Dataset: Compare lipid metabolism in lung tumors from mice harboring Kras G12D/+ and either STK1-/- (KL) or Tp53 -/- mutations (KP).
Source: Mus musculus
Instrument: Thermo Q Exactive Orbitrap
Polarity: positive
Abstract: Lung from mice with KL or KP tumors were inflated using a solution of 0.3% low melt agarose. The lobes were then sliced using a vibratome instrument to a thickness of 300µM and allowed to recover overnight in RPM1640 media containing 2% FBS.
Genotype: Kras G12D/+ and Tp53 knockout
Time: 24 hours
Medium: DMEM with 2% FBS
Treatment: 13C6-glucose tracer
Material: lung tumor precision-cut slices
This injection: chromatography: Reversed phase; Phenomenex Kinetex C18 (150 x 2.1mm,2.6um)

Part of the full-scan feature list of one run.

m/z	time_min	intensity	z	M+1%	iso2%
613.271	11.07	2.9e6	1	26	-
751.558	11.07	1.4e6	1	48	-
757.537	11.07	1.0e6	1	48	-
745.499	11.08	1.8e6	1	54	-
948.330	11.08	1.2e6	1	39	-
739.527	11.08	1.1e6	-	-	-
572.574	11.08	9.3e5	-	-	-
887.827	11.08	7.7e5	-	-	-
561.537	11.08	7.6e5	-	-	-
756.596	11.08	6.5e5	-	-	-
573.577	11.08	6.3e5	-	-	-
746.563	11.08	5.3e6	1	37	15
729.538	11.08	2.7e6	1	51	-
748.548	11.08	2.4e6	1	44	-
1065.704	11.08	2.0e6	1	60	-
564.547	11.08	1.8e6	1	51	-
743.553	11.08	1.6e6	-	-	-
566.553	11.08	1.6e6	1	56	-
576.587	11.08	1.4e6	1	42	-
578.593	11.08	1.3e6	1	40	-
574.580	11.08	1.2e6	1	51	-
568.560	11.08	1.2e6	-	-	-
562.540	11.08	1.2e6	-	-	-
563.543	11.08	1.1e6	-	-	-
726.526	11.08	1.1e6	-	-	-
570.567	11.08	9.8e5	-	-	-
580.600	11.08	9.1e5	-	-	-
775.547	11.08	8.2e5	-	-	-
569.563	11.08	7.2e5	-	-	-
751.519	11.08	7.0e5	-	-	-
934.803	11.08	6.9e5	-	-	-
972.734	11.08	6.4e5	1	77	-
719.532	11.09	1.0e6	-	-	-
560.533	11.09	1.0e6	-	-	-
777.525	11.09	7.7e5	-	-	-
571.570	11.09	6.8e5	-	-	-
1560.058	11.09	6.3e5	1	70	-
857.585	11.10	3.6e6	1	35	16
649.401	11.10	1.5e6	-	-	-
805.536	11.10	1.1e6	-	-	-
